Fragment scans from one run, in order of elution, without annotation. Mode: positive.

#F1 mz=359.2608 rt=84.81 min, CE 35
mz;rel. int.
150.9061;0.02
202.2442;0.02
205.0133;0.02
251.2157;0.21
265.2103;0.13
314.3423;0.02
323.2146;0.07
341.2426;1.00

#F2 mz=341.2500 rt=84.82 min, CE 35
mz;rel. int.
106.9824;0.03
109.1028;0.03
121.0248;0.06
135.0519;0.07
136.1229;0.03
142.9996;0.03
149.1787;0.04
161.0552;0.03
173.1205;0.04
186.9356;0.03
203.1406;0.02
217.2016;0.07
218.1432;0.04
231.1438;0.06
232.1684;0.03
247.2191;0.07
300.2340;0.03
301.0305;0.04
305.3455;0.03
323.2931;0.86
324.2850;1.00

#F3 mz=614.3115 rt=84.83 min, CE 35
mz;rel. int.
235.2434;0.15
275.3387;0.09
283.0892;0.08
297.1465;0.11
305.3506;0.10
346.4301;0.12
383.1601;0.10
396.0532;0.09
419.4503;0.16
426.4711;0.12
493.3456;0.10
498.2894;0.12
502.0392;0.10
513.1201;0.11
515.3477;0.09
523.3254;0.13
524.4490;0.09
550.7004;0.10
553.6049;0.23
555.4485;0.16
556.8035;0.17
558.3366;0.10
560.9739;0.18
567.5628;0.36
568.4732;0.17
570.3452;0.11
571.1275;0.11
571.9532;0.23
572.7099;0.10
577.4139;0.15
585.0251;0.10
590.7566;0.25
595.7286;1.00
596.6371;0.72
597.6330;0.16
605.3005;0.15

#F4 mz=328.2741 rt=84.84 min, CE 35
mz;rel. int.
95.0662;0.02
109.1311;0.02
110.9654;0.02
128.9790;0.03
130.0363;0.02
130.9793;0.02
142.8685;0.02
154.8675;0.03
213.2260;0.04
214.1786;0.04
227.2468;0.03
228.1003;0.03
249.1645;0.05
250.2180;0.04
282.2885;0.06
287.0621;0.03
292.2685;0.04
309.2478;0.20
310.2417;1.00
311.2215;0.02

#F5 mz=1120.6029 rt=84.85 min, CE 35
mz;rel. int.
593.8671;0.34
674.6597;0.13
761.6588;0.20
807.7788;0.58
888.3352;0.30
890.4019;0.20
917.4004;0.13
964.8389;0.18
971.1888;0.52
990.3674;0.20
1006.6913;0.93
1052.9095;0.62
1075.8705;0.13
1084.0648;1.00
1093.0367;0.25
1102.1133;0.11
1103.6720;0.20

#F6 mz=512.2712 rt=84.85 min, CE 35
mz;rel. int.
165.1551;0.05
224.9824;0.07
245.0081;0.08
249.1039;0.05
266.0565;0.06
277.2838;0.11
288.1906;0.05
298.1093;0.05
313.1108;0.05
328.3358;0.10
337.3691;0.09
339.1861;0.18
344.3992;0.09
366.3260;0.06
376.0292;0.06
383.2777;0.05
390.4517;0.10
397.2457;0.05
417.4517;0.10
433.7521;0.10
438.2244;0.12
440.1648;0.05
452.5537;0.11
454.4407;0.05
464.2133;0.07
466.2094;0.14
467.3677;0.11
468.7688;0.13
470.9177;0.07
475.2713;0.14
477.5440;0.06
480.7872;0.10
488.9710;0.08
492.3583;0.19
494.2252;1.00
497.4656;0.09

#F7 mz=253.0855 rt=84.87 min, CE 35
mz;rel. int.
103.0759;0.02
106.9388;0.03
108.9335;0.05
122.8922;0.04
128.8416;0.12
133.0762;0.03
150.9748;1.00
152.0387;0.07
165.0328;0.04
169.1433;0.04
175.0499;0.03
177.0932;0.04
179.0498;0.02
181.0905;0.02
185.1890;0.03
193.1253;0.05
193.9699;0.04
195.1313;0.10
197.1679;0.08
207.1801;0.03
211.2379;0.05
212.1270;0.05
217.1957;0.07
231.7665;0.04
234.1550;0.03
235.1942;0.37
238.1677;0.18
239.1518;0.02

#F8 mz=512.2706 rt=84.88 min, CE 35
mz;rel. int.
154.9958;0.11
175.0537;0.08
209.0237;0.08
217.0280;0.07
236.1385;0.08
254.1787;0.10
268.3216;0.10
310.2017;0.06
312.3073;0.08
327.2678;0.12
339.7041;0.17
352.2413;0.10
381.3867;0.10
407.3663;0.07
412.4563;0.06
439.4333;0.34
440.4163;0.07
442.3565;0.06
450.4414;0.28
452.3342;0.09
454.8773;0.31
459.6545;0.16
463.4882;0.07
466.1075;0.07
467.4219;0.30
469.4566;0.13
476.2988;0.13
477.2219;0.07
480.9598;0.27
483.4442;0.10
485.8116;0.13
491.9402;0.13
493.5404;0.51
494.4569;1.00
495.3658;0.31
503.2091;0.20

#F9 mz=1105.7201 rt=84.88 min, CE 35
mz;rel. int.
445.3342;0.15
569.7773;0.20
679.6676;0.11
851.3264;0.50
930.0206;0.52
953.8726;0.87
1030.9847;0.19
1058.9667;0.33
1060.7955;0.29
1070.0896;0.50
1082.8840;1.00
1087.1008;0.23

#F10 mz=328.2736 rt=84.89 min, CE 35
mz;rel. int.
94.9750;0.03
128.9457;0.04
129.9867;0.02
142.8263;0.04
154.9767;0.03
182.8270;0.02
200.0645;0.02
213.1189;0.05
214.0758;0.03
227.2340;0.03
228.1094;0.03
249.2582;0.03
250.2280;0.07
281.1576;0.02
282.2280;0.04
287.0422;0.03
300.3462;0.02
309.3159;0.25
310.2847;1.00
311.2618;0.02

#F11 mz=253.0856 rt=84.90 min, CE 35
mz;rel. int.
103.0713;0.03
104.9390;0.03
123.1476;0.04
129.0025;0.06
132.8968;0.03
151.0170;1.00
152.0565;0.14
154.0744;0.02
157.0096;0.02
169.1538;0.05
171.0807;0.03
174.9948;0.02
179.0392;0.03
191.1769;0.03
194.8978;0.09
197.1387;0.10
207.1555;0.03
217.0608;0.04
225.2193;0.20
232.1604;0.03
235.2693;0.29
237.0084;0.02
238.1124;0.20
238.9397;0.03
251.2307;0.03
253.0837;0.54

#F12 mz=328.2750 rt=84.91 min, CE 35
mz;rel. int.
117.0006;0.02
123.1184;0.02
128.9988;0.04
143.0736;0.03
154.9691;0.04
161.0158;0.02
200.0621;0.03
213.0121;0.04
214.2162;0.06
228.1935;0.05
249.2063;0.03
250.2505;0.05
286.7415;0.03
300.3149;0.03
309.2430;0.17
310.2602;1.00

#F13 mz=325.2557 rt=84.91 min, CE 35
mz;rel. int.
122.9768;0.02
135.0798;0.02
156.9992;0.03
171.1090;0.03
247.2853;0.08
268.2719;0.24
269.2103;1.00
307.2457;0.33

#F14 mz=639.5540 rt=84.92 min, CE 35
mz;rel. int.
204.9615;0.09
212.9257;0.05
220.2390;0.05
220.9613;0.05
249.7659;0.07
313.3212;0.08
341.2990;0.06
349.4134;0.05
371.1916;0.13
387.2716;0.11
389.2855;0.33
406.6970;0.18
407.3488;0.08
415.2403;0.05
435.0709;0.05
449.3302;0.10
504.4671;0.07
538.5745;0.07
565.6586;0.06
567.5049;0.06
569.7158;0.05
577.2471;0.06
579.5750;0.05
581.1824;0.09
581.8952;0.07
582.9628;0.06
593.6938;0.09
596.4555;0.11
603.1744;0.05
607.7070;0.08
608.8021;0.06
611.8801;0.05
619.6856;0.05
621.1137;1.00
621.7861;0.33
622.6072;0.12

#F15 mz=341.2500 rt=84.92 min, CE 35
mz;rel. int.
121.1144;0.09
122.0940;0.03
123.0820;0.02
133.1353;0.03
135.0845;0.08
136.1069;0.04
149.0706;0.04
150.1320;0.02
151.1508;0.04
173.1292;0.03
217.1942;0.07
231.0993;0.07
232.1328;0.03
245.2243;0.05
246.1973;0.03
247.2534;0.07
248.2548;0.05
260.1887;0.02
286.0142;0.02
300.1647;0.03
300.9215;0.03
306.3530;0.03
314.3368;0.16
323.2958;0.62
324.3865;1.00

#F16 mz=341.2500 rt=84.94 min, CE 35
mz;rel. int.
109.0827;0.03
121.0181;0.05
135.1226;0.08
149.1142;0.04
187.0937;0.02
217.1708;0.04
231.1781;0.04
245.1934;0.04
247.3025;0.09
299.1929;0.03
305.2688;0.03
323.2509;1.00

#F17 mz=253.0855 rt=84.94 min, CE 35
mz;rel. int.
94.9315;0.03
108.9573;0.02
121.0105;0.03
122.9318;0.06
128.9074;0.10
133.0924;0.02
137.0927;0.03
139.0752;0.03
144.9814;0.02
146.9703;0.03
149.0036;0.04
150.9987;1.00
152.0920;0.09
157.1492;0.03
159.1555;0.02
161.0050;0.02
166.9752;0.04
175.1925;0.03
177.1408;0.04
178.8588;0.09
180.9780;0.03
193.1064;0.04
194.2396;0.02
195.1015;0.06
197.1772;0.17
198.1559;0.02
207.0924;0.06
211.9959;0.07
217.1511;0.06
224.0791;0.02
225.1496;0.17
232.0251;0.02
235.0776;0.28
238.1275;0.16

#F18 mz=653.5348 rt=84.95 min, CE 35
mz;rel. int.
305.9430;0.03
323.3545;0.07
341.3012;0.02
365.2784;0.03
381.2098;0.03
385.8311;0.03
389.2307;0.03
401.3453;0.03
417.0562;0.03
423.2138;0.03
425.3009;0.04
437.4928;0.03
441.5258;0.03
443.0673;0.02
452.5172;0.03
467.5731;0.05
523.4437;0.03
560.8000;0.03
571.7380;0.06
593.5619;0.04
594.5546;0.04
596.0594;0.02
597.5253;0.02
607.1323;0.04
610.5892;0.02
611.7179;0.03
616.4551;0.04
617.8734;0.07
631.3488;0.03
635.0811;0.45
635.7567;1.00
636.7045;0.02
645.0950;0.08

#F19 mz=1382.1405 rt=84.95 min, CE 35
mz;rel. int.
1195.2388;0.77
1219.9653;0.31
1255.8420;0.14
1362.3474;0.81
1363.6177;1.00

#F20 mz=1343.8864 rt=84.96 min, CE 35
mz;rel. int.
1091.0657;0.58
1253.1671;0.81
1284.3379;0.33
1286.5449;0.19
1307.7208;0.15
1321.9624;0.22
1325.5353;1.00

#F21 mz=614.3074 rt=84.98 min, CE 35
mz;rel. int.
199.1354;0.08
209.1131;0.12
240.1400;0.14
307.6871;0.12
311.3140;0.09
325.3999;0.09
336.2742;0.08
358.3602;0.09
379.4534;0.08
407.0568;0.19
419.8395;0.12
425.0870;0.13
460.4745;0.14
465.4860;0.07
469.4661;0.12
483.1547;0.15
507.4118;0.08
509.5065;0.12
514.3679;0.16
525.2311;0.19
546.9149;0.13
551.3117;0.12
553.5045;0.07
554.4953;0.08
555.7108;0.09
567.6161;0.18
569.7089;0.09
570.7989;0.10
578.8826;0.22
582.0598;0.07
586.5800;0.09
595.2323;0.14
596.2642;1.00
597.4491;0.14
598.9749;0.10
605.0993;0.10

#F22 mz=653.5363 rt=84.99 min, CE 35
mz;rel. int.
251.1389;0.03
307.2812;0.04
312.0686;0.03
323.2830;0.06
324.6920;0.03
373.3445;0.04
383.1793;0.02
389.2358;0.08
395.2630;0.02
401.1981;0.04
451.4323;0.02
482.1995;0.04
499.5852;0.02
523.6592;0.04
525.7287;0.02
565.4142;0.03
581.4812;0.02
583.0589;0.02
593.3978;0.06
594.4464;0.03
595.7066;0.02
599.9094;0.03
607.4120;0.02
612.7001;0.04
625.5397;0.03
635.5305;1.00
636.4230;0.03
637.4156;0.04
648.1825;0.02

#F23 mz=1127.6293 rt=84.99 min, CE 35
mz;rel. int.
710.6635;0.20
790.5608;0.18
856.8041;0.38
979.6615;0.22
1029.7123;0.09
1047.0061;0.16
1067.7997;0.85
1070.3967;1.00
1081.8578;0.09
1090.3596;0.25
1099.6829;0.22
1109.7595;0.48
1110.5737;0.32

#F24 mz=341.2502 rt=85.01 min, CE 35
mz;rel. int.
107.0636;0.03
121.1170;0.04
135.1067;0.07
149.1146;0.04
217.1979;0.05
231.1495;0.05
245.2456;0.03
247.3125;0.08
305.3421;0.04
323.2739;1.00

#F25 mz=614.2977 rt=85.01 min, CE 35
mz;rel. int.
195.1684;0.09
268.8605;0.12
287.0985;0.17
295.3132;0.11
310.9829;0.10
313.2324;0.16
351.3655;0.25
385.2104;0.17
395.8283;0.15
425.3141;0.09
459.2457;0.13
475.4771;0.12
479.5233;0.09
482.8531;0.13
493.4460;0.13
501.2695;0.15
522.8133;0.09
533.3364;0.16
535.2347;0.12
536.1495;0.10
541.4205;0.25
542.6618;0.11
553.2036;0.11
554.3506;0.29
563.1689;0.13
567.1688;0.24
567.7792;0.21
569.5067;0.34
570.3384;0.10
573.2017;0.27
578.1263;0.15
579.0146;0.12
593.7856;0.25
595.4308;0.74
596.5054;1.00
597.3716;0.12

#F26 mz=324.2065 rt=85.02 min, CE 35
mz;rel. int.
212.0481;0.04
268.1674;1.00

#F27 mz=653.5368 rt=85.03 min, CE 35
mz;rel. int.
225.2167;0.02
247.2478;0.03
327.2056;0.02
371.0003;0.04
383.3409;0.04
385.0474;0.05
389.4384;0.03
401.4785;0.07
403.1750;0.04
451.4816;0.05
484.5494;0.02
563.4262;0.02
593.6156;0.02
598.5886;0.08
599.6541;0.03
607.3008;0.07
617.1961;0.03
632.2006;0.04
634.7394;0.23
635.7117;1.00

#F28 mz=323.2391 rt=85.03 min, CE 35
mz;rel. int.
94.9553;0.10
104.9619;0.13
109.0875;0.11
120.9420;0.21
129.0825;0.09
135.0801;0.16
140.9700;0.13
149.0734;0.12
157.1468;0.12
161.0988;0.09
163.1185;0.17
169.0001;0.19
170.9306;0.10
181.0167;0.10
183.0911;0.30
192.9761;0.13
195.1584;0.19
197.1218;0.14
205.0493;0.16
209.2143;0.09
213.1862;0.11
217.1650;0.09
235.0854;0.11
237.2129;0.15
245.2127;0.27
247.2578;0.24
253.2666;0.11
263.2133;0.15
265.1417;0.12
268.3028;0.25
277.1947;0.22
281.2327;0.12
287.2556;0.20
295.2458;0.18
305.3258;1.00
308.2561;0.14

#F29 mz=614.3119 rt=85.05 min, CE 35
mz;rel. int.
211.1008;0.12
229.1208;0.09
243.2214;0.15
309.2525;0.10
353.2192;0.10
369.2083;0.15
379.3300;0.08
381.6579;0.22
385.2413;0.12
391.1617;0.19
409.4026;0.25
419.4156;0.19
424.7650;0.22
429.1996;0.11
442.5026;0.10
445.7161;0.12
462.5657;0.15
509.6694;0.09
511.3679;0.08
513.3200;0.10
525.1970;0.20
539.4667;0.24
553.6591;0.24
559.1150;0.08
560.5656;0.08
567.6789;0.37
568.4311;0.20
570.4982;0.45
571.7034;0.08
577.4278;0.08
578.4540;0.22
579.1874;0.23
584.6268;0.09
595.4547;0.82
596.1707;1.00
597.1513;0.27

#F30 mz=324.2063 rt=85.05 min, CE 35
mz;rel. int.
212.1233;0.03
268.1752;1.00

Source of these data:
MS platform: LTQ-FT (Thermo Fisher Scientific)
Sample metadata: a blank or control run
Project: LC-MS analysis of parsley
